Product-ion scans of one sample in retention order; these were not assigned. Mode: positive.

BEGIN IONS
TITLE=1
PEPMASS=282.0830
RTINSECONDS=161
218.0629 12
200.0515 36
190.0663 10
182.0388 14
172.0535 27
167.0589 9
157.0424 11
121.0570 9
120.0539 100
103.0258 13
END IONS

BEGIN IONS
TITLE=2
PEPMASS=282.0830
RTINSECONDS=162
218.0634 13
200.0508 30
190.0659 8
182.0392 14
172.0539 20
157.0422 11
144.0555 5
121.0570 6
120.0541 100
103.0253 14
END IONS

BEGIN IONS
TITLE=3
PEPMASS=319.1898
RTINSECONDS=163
319.1900 22
260.1127 3
216.1198 5
188.0504 5
146.0360 2
132.0272 9
131.0236 100
103.0258 10
86.0655 2
84.0503 2
END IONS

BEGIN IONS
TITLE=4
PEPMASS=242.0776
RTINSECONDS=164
227.0537 36
214.0262 22
212.0290 89
183.0002 32
157.0007 23
155.0027 100
148.0281 46
133.0040 10
128.0447 48
100.0471 38
END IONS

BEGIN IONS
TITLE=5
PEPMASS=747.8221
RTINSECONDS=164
747.8200 14
666.7939 9
638.7783 9
560.2286 8
559.7282 11
376.1591 21
375.1574 100
256.0940 21
228.0965 20
159.0689 16
END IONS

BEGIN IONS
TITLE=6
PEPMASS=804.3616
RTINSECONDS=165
804.3610 49
802.3648 3
560.2114 10
544.2077 5
543.2045 26
542.2017 100
540.2058 9
515.2066 5
514.2050 22
375.1570 5
END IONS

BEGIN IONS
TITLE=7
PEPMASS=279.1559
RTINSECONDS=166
235.0813 8
166.0640 9
150.0675 2
129.0779 2
121.0573 8
120.0545 100
105.0411 3
103.0258 10
86.0661 34
84.0502 4
END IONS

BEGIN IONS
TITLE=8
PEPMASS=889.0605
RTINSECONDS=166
887.4366 41
886.4744 35
667.2933 18
666.7867 23
376.1616 21
375.1568 100
229.1375 19
213.1035 27
187.0890 20
159.0689 21
END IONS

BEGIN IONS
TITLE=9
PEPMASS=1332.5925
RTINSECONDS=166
1332.5919 83
960.4314 17
959.4246 64
958.4221 100
867.4630 14
844.3792 14
697.3058 9
644.2741 10
610.2590 11
213.1029 9
END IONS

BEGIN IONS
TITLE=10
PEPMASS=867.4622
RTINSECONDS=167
867.4625 69
753.3944 28
605.3005 33
508.3013 25
507.2982 100
491.2301 39
314.1595 35
263.1451 31
247.0764 77
131.0559 30
END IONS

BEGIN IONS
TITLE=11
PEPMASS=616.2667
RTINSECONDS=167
616.2665 13
348.1363 12
288.0691 21
275.1096 15
274.1041 100
259.0939 15
229.1369 88
159.0690 38
157.0534 15
110.0438 14
END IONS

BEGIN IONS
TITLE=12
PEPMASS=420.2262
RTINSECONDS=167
217.1370 43
147.0231 51
145.0440 75
130.0387 45
129.0759 74
126.0291 53
120.0531 42
116.0442 44
86.0656 100
72.0488 42
END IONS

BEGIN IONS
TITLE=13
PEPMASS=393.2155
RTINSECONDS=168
273.1667 27
230.1212 15
216.1042 12
136.0505 12
129.0787 20
128.0811 100
120.0535 11
114.0639 38
110.0432 12
86.0659 31
END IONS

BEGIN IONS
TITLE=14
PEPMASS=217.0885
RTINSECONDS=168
173.0589 41
155.0469 100
137.0348 7
129.0293 6
127.0491 22
113.0326 18
111.0161 76
101.0307 18
99.0150 10
83.0180 48
END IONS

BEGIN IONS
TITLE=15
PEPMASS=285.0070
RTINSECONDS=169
271.0046 5
255.9823 7
156.9906 5
155.9881 89
148.0281 23
129.9909 11
110.0320 6
109.0200 5
108.0166 100
92.0198 79
END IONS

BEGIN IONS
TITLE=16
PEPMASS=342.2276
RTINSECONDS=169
230.1393 9
229.1370 100
211.1271 6
199.1615 4
185.1423 6
183.1276 14
170.0377 4
116.0429 7
86.0657 39
70.0326 29
END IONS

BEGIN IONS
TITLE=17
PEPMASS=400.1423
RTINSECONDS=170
383.1146 33
315.0853 34
299.0618 12
298.0580 74
280.0464 48
253.0536 21
252.0499 100
241.0563 25
240.0491 21
234.0383 14
END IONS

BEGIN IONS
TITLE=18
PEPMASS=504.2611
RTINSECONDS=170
451.2077 20
311.1374 43
294.1124 26
159.0678 27
129.0767 39
120.0543 31
110.0431 25
103.0101 100
86.0667 37
70.0320 22
END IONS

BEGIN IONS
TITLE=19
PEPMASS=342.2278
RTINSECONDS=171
327.0824 7
309.0764 6
299.0898 7
230.1400 10
229.1371 100
185.1432 14
183.1284 10
144.0193 7
86.0657 49
70.0324 33
END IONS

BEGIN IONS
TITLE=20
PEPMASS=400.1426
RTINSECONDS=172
383.1148 23
315.0854 32
298.0573 71
280.0462 51
253.0540 22
252.0499 100
241.0565 27
240.0491 19
234.0385 15
86.0662 15
END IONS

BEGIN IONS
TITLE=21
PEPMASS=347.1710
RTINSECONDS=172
327.0861 26
299.0911 25
202.0871 24
188.0711 69
184.0772 21
170.0589 100
152.0470 38
142.0621 18
105.0418 24
86.0658 41
END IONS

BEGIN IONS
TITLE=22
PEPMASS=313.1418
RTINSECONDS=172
266.0652 14
249.0593 15
248.0549 35
239.0548 29
238.0691 26
220.0580 48
211.0561 13
192.0613 14
165.0480 16
120.0543 100
END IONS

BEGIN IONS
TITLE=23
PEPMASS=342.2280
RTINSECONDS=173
327.0868 27
313.0363 48
309.0742 21
286.0476 31
285.0451 100
270.0211 21
229.1382 36
210.0491 28
185.1443 46
86.0655 81
END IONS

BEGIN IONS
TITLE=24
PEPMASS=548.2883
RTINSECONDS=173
495.2361 12
235.0985 9
191.0712 11
163.0744 10
147.0410 23
133.0608 13
129.0764 10
120.0541 10
103.0105 100
86.0660 10
END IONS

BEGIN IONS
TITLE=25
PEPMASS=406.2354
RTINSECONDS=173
406.2358 86
389.2273 9
388.2249 43
245.1227 3
237.1353 12
236.1324 100
171.0798 3
162.0894 2
144.0776 6
125.0700 4
END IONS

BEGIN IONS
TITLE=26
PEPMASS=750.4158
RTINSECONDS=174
750.4160 16
636.3470 7
618.3336 14
356.1711 7
263.1442 17
243.1001 12
242.0971 100
131.0553 12
129.0761 7
86.0658 8
END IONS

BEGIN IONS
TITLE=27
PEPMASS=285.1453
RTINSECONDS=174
285.1461 100
239.0718 5
238.0699 27
215.0628 9
194.0855 10
193.0762 6
149.0843 7
137.0821 36
105.0417 8
103.0263 9
END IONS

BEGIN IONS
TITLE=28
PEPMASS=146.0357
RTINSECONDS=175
119.0400 6
118.0381 71
117.0302 62
116.0267 1
92.0282 7
91.0244 100
90.0159 4
89.0070 5
65.0066 2
END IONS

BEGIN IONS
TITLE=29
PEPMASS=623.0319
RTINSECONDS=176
623.0319 100
558.0140 24
540.0037 90
477.9846 34
475.9886 20
455.9821 15
415.9625 11
413.9675 11
393.9635 17
331.9431 11
END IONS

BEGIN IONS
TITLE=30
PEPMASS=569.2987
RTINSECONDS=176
522.2616 24
375.1761 19
374.6762 35
277.1404 90
250.1484 21
249.1435 100
229.1375 15
136.0505 82
129.0770 16
86.0663 33
END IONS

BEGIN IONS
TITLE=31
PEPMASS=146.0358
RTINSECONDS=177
144.0203 8
123.9882 10
119.0393 8
118.0387 53
117.0306 75
113.0014 9
92.0285 6
91.0246 100
90.0170 11
84.0134 5
END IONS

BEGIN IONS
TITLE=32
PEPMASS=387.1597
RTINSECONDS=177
387.1593 26
257.0429 6
236.1334 10
229.0412 11
200.9944 34
199.9997 10
198.9963 100
188.0498 6
185.0512 8
84.0503 8
END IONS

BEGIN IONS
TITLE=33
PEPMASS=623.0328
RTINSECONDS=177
623.0325 100
558.0125 29
541.0063 10
540.0033 88
477.9852 31
475.9876 21
455.9815 16
415.9652 12
413.9717 13
393.9622 15
END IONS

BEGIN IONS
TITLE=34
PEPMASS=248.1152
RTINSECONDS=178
161.0579 3
160.0644 6
159.0609 100
127.0859 8
109.0733 14
107.0572 3
99.0508 3
97.0720 4
88.9756 14
75.9899 4
END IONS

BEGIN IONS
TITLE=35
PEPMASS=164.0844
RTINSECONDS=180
120.0549 1
106.0450 9
105.0416 100
105.0169 7
104.0295 1
103.0259 22
95.0191 4
79.0226 13
77.0065 9
END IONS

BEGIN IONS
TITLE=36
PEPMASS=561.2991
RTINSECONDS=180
263.0879 28
233.0955 63
221.1113 23
187.0873 62
173.1060 25
169.0746 38
141.0774 38
120.0540 100
118.0594 38
86.0661 43
END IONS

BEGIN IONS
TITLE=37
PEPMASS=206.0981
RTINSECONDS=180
188.0853 3
150.0909 3
138.0859 10
137.0822 100
131.0229 3
105.0418 69
103.0251 10
96.0388 3
95.0304 6
79.0226 3
END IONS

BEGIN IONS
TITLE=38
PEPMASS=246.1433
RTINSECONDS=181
246.1440 72
215.1178 14
214.1151 100
172.0889 19
159.0603 10
155.0619 27
145.0518 18
105.0411 9
103.0260 17
70.0322 69
END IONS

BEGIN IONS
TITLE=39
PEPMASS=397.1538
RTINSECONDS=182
361.2010 4
313.1780 7
268.0894 15
230.1197 7
148.0379 13
137.0388 7
136.0363 100
130.0391 22
120.0541 7
105.0413 6
END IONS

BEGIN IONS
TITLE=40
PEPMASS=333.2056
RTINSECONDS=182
333.2068 57
170.0375 11
145.0408 52
144.0561 14
132.0250 8
131.0229 100
130.0390 14
110.0422 9
105.0411 13
86.0662 9
END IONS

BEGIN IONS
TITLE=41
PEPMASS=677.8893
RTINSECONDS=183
535.2963 28
286.1626 41
235.1006 31
191.0713 26
189.1040 43
185.1077 92
157.1102 100
147.0423 44
103.0106 100
86.0658 41
END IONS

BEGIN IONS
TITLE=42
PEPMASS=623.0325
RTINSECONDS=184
623.0312 100
558.0139 22
540.0044 84
477.9852 36
475.9898 16
455.9821 13
415.9645 10
413.9678 10
393.9615 16
229.1375 14
END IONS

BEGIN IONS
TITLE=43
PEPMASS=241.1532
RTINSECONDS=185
241.1534 100
216.0583 6
198.0467 11
172.0652 14
170.0492 4
150.0911 8
149.0834 6
137.0822 25
105.0415 52
103.0255 6
END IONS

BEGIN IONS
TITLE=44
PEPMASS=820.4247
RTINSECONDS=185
820.4238 60
655.3405 48
543.2549 31
542.2547 100
524.2425 22
514.2596 44
443.1832 75
425.1706 31
415.1857 19
228.1170 16
END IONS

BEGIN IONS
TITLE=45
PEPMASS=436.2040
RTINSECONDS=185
359.1527 12
287.1280 32
233.0427 11
202.1061 18
179.0275 38
161.9993 57
161.0755 12
159.0609 100
130.0243 20
127.0850 15
END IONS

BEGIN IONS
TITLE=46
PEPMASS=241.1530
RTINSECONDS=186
241.1533 100
198.0460 2
150.0915 9
149.0842 4
137.0821 20
106.0447 3
105.0414 50
103.0254 5
95.0303 2
79.0225 3
END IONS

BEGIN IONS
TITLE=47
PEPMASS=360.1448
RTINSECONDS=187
327.0870 6
301.1060 8
283.0941 8
273.1106 21
202.0884 8
171.0419 12
170.0390 100
166.0625 6
105.0420 8
86.0653 22
END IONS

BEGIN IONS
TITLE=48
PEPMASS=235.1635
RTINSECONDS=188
173.0033 5
148.9873 4
135.0666 4
122.0726 6
120.0538 5
108.0562 4
105.0412 100
91.0244 5
86.0654 43
79.0232 4
END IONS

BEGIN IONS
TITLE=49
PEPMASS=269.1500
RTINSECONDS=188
269.1500 26
200.0700 9
199.0672 100
182.0382 6
172.0554 3
156.0584 20
154.0426 4
136.0366 5
134.0712 7
105.0412 27
END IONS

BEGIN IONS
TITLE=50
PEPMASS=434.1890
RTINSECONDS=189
188.0504 43
179.0269 25
173.1073 30
170.0400 43
161.9973 31
159.0620 100
127.0847 26
120.0537 53
110.0430 28
86.0646 27
END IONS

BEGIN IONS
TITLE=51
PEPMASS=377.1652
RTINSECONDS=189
375.1273 7
188.0171 6
160.0642 8
159.0609 100
142.0078 6
130.0242 6
127.0855 14
122.0006 19
109.0734 5
84.0137 11
END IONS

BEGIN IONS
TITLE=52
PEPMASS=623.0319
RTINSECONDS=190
623.0312 100
558.0140 23
541.0084 9
540.0036 83
477.9846 33
475.9899 17
455.9818 16
415.9640 11
413.9702 10
393.9622 18
END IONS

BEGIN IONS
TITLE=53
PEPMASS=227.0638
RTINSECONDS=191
213.0475 3
198.1086 1
195.0338 2
186.0541 3
185.0504 49
168.0415 8
167.0383 100
141.0283 2
140.0245 17
105.0413 2
END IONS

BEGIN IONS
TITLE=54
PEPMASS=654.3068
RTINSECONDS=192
636.2896 28
308.0782 44
271.1540 33
233.0444 29
229.1019 27
179.0275 100
161.9999 32
159.0710 32
129.0755 40
86.0654 37
END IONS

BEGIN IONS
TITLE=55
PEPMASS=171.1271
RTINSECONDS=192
171.1279 26
169.0586 3
154.0478 4
89.0403 24
84.9290 5
83.0541 25
72.0123 100
END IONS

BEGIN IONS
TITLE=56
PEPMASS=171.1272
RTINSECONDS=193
171.1290 15
169.0551 8
121.9914 6
115.0255 7
103.9814 5
98.9509 4
89.0407 16
83.0533 19
78.9667 4
72.0117 100
END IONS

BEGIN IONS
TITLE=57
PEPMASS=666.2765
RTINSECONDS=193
622.0287 18
548.7231 25
548.2227 33
539.7117 14
295.0780 17
294.0740 100
266.0772 30
159.0683 55
130.0398 40
120.0386 17
END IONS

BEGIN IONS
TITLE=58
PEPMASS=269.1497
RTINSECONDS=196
136.0367 3
122.0706 4
121.0571 9
120.0539 100
106.0444 4
105.0416 32
103.0256 13
93.0397 2
91.0241 2
88.0821 4
END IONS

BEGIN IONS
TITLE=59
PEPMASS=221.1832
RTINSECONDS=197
221.1830 100
163.0926 2
152.1042 7
151.0991 66
150.0901 3
149.0822 2
131.0584 2
119.0570 2
105.0427 3
91.0238 2
END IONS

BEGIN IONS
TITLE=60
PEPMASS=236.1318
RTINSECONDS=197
236.1311 100
223.1180 10
222.1104 23
217.0911 7
193.0322 6
186.1627 8
173.0578 6
133.0382 7
111.0164 6
91.0246 6
END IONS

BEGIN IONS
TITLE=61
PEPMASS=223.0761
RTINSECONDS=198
221.1835 100
195.0737 4
178.1238 3
152.1030 7
151.0993 87
149.0816 2
119.0587 3
110.0566 4
106.0459 3
105.0410 5
END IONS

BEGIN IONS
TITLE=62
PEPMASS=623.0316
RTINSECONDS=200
623.0328 100
558.0145 29
541.0076 10
540.0034 85
477.9826 33
475.9893 21
455.9835 12
413.9699 12
393.9630 18
331.9432 9
END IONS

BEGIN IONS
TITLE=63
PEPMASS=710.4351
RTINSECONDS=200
710.4347 7
623.0326 12
622.0290 100
530.3666 10
513.3588 8
512.3550 24
494.3436 8
430.2751 6
390.2392 11
236.1325 7
END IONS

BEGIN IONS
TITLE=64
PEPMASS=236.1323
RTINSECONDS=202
236.1308 100
177.0203 4
174.0734 7
173.0589 8
167.0942 6
155.0447 12
133.0766 6
130.9752 4
105.0411 13
103.0267 5
END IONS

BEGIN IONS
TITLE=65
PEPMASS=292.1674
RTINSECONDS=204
292.1670 100
258.1092 9
249.1217 8
234.1713 8
223.0884 19
222.0848 90
144.0586 11
120.0542 10
109.0725 8
105.0419 42
END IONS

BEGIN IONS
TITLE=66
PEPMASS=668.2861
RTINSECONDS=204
668.2878 24
622.0292 56
593.2494 16
540.2445 42
539.2399 96
522.2152 19
437.2152 32
436.2093 100
418.2001 22
374.2048 25
END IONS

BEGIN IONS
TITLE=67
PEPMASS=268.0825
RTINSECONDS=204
240.0855 100
238.0661 23
223.0623 54
222.0721 24
207.0623 57
179.0633 52
178.0549 40
162.0317 54
149.0240 47
136.0365 35
END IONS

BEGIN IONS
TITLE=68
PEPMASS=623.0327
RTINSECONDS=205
623.0322 100
558.0154 27
540.0032 85
477.9827 30
475.9916 18
455.9817 15
415.9664 12
413.9709 11
393.9621 15
236.1322 35
END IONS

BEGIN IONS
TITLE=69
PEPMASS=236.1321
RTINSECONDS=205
236.1325 100
234.1065 4
173.0589 5
169.0557 3
165.0819 3
155.0474 3
105.0410 11
87.0158 7
84.9956 4
END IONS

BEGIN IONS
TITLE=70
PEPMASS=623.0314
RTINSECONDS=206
623.0323 100
558.0163 27
540.0032 95
477.9841 30
475.9880 16
455.9839 14
415.9659 11
413.9698 14
393.9626 18
236.1324 24
END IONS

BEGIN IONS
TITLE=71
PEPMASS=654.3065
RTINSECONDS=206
654.3041 26
579.2696 19
526.2606 26
525.2587 79
507.2497 16
423.2315 24
422.2290 100
383.1188 16
229.1372 16
120.0545 22
END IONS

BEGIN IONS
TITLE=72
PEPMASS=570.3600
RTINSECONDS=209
570.3599 34
512.2875 10
511.2840 40
493.2754 5
485.2952 5
484.2921 30
483.2886 100
468.2973 7
467.2930 23
353.1464 3
END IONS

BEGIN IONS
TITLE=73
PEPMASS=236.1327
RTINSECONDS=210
236.1339 100
170.0602 3
165.1173 16
164.1103 3
160.0533 5
131.0601 3
119.0467 3
110.0441 3
84.0525 3
81.0395 3
END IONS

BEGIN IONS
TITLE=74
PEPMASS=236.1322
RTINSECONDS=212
236.1320 100
165.1169 17
155.0454 9
149.0820 4
147.0952 5
145.0747 4
123.0664 7
117.0427 4
105.0404 6
87.0169 4
END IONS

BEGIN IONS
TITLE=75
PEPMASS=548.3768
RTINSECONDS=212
548.3755 9
530.3668 6
528.3500 4
513.3579 4
512.3539 11
510.3406 3
494.3429 4
390.2411 9
237.1351 11
236.1325 100
END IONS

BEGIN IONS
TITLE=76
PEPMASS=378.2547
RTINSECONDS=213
378.2550 80
362.2588 45
344.2481 25
293.2163 23
292.2131 100
274.2028 29
182.1325 8
180.1542 70
120.0530 10
105.0428 17
END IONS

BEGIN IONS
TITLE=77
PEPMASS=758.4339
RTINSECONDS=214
529.2654 12
528.2640 47
471.2402 37
359.1542 16
358.1509 100
330.1550 35
259.0772 14
241.0653 29
187.0871 12
72.0484 12
END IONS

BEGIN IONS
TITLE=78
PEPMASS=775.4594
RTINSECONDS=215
627.3346 17
529.2697 17
528.2596 68
471.2385 44
359.1547 34
358.1501 100
330.1521 37
259.0780 20
241.0669 25
199.0885 16
END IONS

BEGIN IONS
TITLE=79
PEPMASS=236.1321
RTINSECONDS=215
236.1320 100
192.0318 5
182.0726 5
165.1187 11
133.0535 5
111.0162 7
105.0404 9
87.0118 10
75.0121 5
72.9951 4
END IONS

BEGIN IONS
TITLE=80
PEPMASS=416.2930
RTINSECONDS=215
255.0311 20
254.0300 100
244.1393 17
228.1797 21
198.0326 10
163.0887 12
151.0874 15
105.0413 28
104.0437 17
88.0818 15
END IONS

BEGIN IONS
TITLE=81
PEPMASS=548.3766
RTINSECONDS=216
548.3743 7
546.3613 9
531.3669 3
530.3646 10
513.3589 4
512.3538 9
391.2438 4
390.2396 17
237.1352 13
236.1324 100
END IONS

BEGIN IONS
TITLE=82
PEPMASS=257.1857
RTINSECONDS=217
257.1858 100
188.1065 3
187.1016 27
171.0415 11
153.1155 9
106.0447 6
105.0416 75
103.0257 7
83.0297 2
79.0227 2
END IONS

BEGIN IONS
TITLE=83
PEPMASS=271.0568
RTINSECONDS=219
244.0632 11
243.0603 100
225.0481 48
197.0509 7
196.0396 8
195.0359 67
185.0503 28
181.0549 7
169.0539 18
167.0384 42
END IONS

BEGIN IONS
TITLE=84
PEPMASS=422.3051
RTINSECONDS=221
277.2020 29
269.1601 44
229.1261 100
227.1096 20
173.0964 38
155.0831 61
149.1085 20
133.0752 13
109.0732 52
107.0569 15
END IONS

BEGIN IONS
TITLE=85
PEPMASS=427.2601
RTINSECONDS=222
427.2592 100
425.2428 15
363.1599 5
249.0859 4
236.1355 3
157.0788 3
116.0436 7
110.0389 3
105.0409 7
88.0803 3
END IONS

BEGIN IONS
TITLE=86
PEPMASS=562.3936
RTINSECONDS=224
562.3914 12
526.3680 15
513.3596 24
512.3527 80
495.3476 12
494.3434 43
444.2898 32
390.2415 35
237.1374 14
236.1329 100
END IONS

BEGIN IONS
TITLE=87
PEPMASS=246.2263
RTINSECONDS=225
246.2267 100
244.1894 3
229.2166 4
228.2147 24
202.1951 3
106.0579 12
105.0419 9
102.0626 6
88.0457 11
70.0330 3
END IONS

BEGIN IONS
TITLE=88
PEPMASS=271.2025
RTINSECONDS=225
271.2021 100
202.1216 3
201.1190 18
167.1316 7
106.0448 3
105.0415 61
103.0265 3
97.0458 4
88.0817 3
79.0228 3
END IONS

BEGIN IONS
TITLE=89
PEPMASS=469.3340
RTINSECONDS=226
469.3345 100
467.1941 22
466.1884 27
452.3285 22
451.3202 30
175.0972 69
158.0683 56
133.0727 22
116.0444 24
105.0417 28
END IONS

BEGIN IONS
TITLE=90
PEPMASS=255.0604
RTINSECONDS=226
255.0616 4
228.0682 10
227.0643 89
210.0543 5
209.0528 65
182.0562 14
181.0548 100
171.0411 7
154.0419 17
105.0396 6
END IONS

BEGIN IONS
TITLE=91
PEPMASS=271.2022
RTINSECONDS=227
271.2022 100
202.1214 3
201.1192 22
167.1315 8
124.0728 2
110.0550 2
106.0449 4
105.0414 60
103.0248 4
97.0471 5
END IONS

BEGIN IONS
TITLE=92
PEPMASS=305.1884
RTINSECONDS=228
305.1888 100
303.1727 1
214.1293 1
202.1234 1
201.1196 10
110.0557 3
106.0454 4
105.0414 47
103.0262 2
97.0465 1
END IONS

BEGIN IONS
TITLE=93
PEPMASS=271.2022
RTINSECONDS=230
271.2022 100
269.1854 4
210.0843 3
201.1195 14
167.1316 10
106.0439 3
105.0418 57
103.0249 3
97.0461 6
88.0813 3
END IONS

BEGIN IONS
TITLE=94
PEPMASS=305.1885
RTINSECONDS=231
305.1886 100
214.1302 2
202.1226 1
201.1189 15
110.0552 2
106.0450 4
105.0417 61
103.0258 2
97.0479 1
79.0243 1
END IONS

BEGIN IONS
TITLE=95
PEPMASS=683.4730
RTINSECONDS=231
680.4604 4
622.0287 13
355.2244 3
354.2253 22
353.2191 100
352.2069 6
351.2054 29
215.1215 4
136.0522 2
129.0766 3
END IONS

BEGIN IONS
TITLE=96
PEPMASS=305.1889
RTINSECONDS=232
305.1893 100
214.1264 5
203.0565 5
201.1196 14
159.0688 4
131.0588 5
130.0379 4
106.0448 6
105.0420 75
103.0264 4
END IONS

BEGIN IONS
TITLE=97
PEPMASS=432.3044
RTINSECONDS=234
432.3040 100
374.2578 5
276.1813 11
262.1657 9
235.1708 7
234.1683 46
216.1567 24
192.0819 18
106.0448 4
105.0416 48
END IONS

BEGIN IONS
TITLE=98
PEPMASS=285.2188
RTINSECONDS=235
285.2186 100
244.1894 2
216.1396 2
215.1359 13
181.1489 8
138.0901 2
111.0640 4
106.0449 3
105.0418 27
103.0256 2
END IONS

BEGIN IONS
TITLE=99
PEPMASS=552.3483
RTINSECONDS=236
552.3481 19
494.2784 10
493.2721 31
475.2603 4
467.2873 6
466.2800 30
465.2764 100
463.2629 5
450.2822 6
449.2818 24
END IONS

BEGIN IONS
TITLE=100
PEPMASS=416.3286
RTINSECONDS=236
416.3324 14
414.2921 32
387.1933 13
302.2200 34
257.0900 19
230.1934 13
221.0673 15
130.0972 100
105.0420 26
88.0812 65
END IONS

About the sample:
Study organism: Several mushrooms species
MS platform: impact HD
Study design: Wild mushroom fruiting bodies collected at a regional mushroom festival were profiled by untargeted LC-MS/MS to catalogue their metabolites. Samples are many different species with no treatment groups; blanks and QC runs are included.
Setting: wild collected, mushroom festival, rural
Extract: methanol
Material: mushroom fruiting body tissue
Title: Mount Pisgah Mushrooms 2019 Samples
Accession: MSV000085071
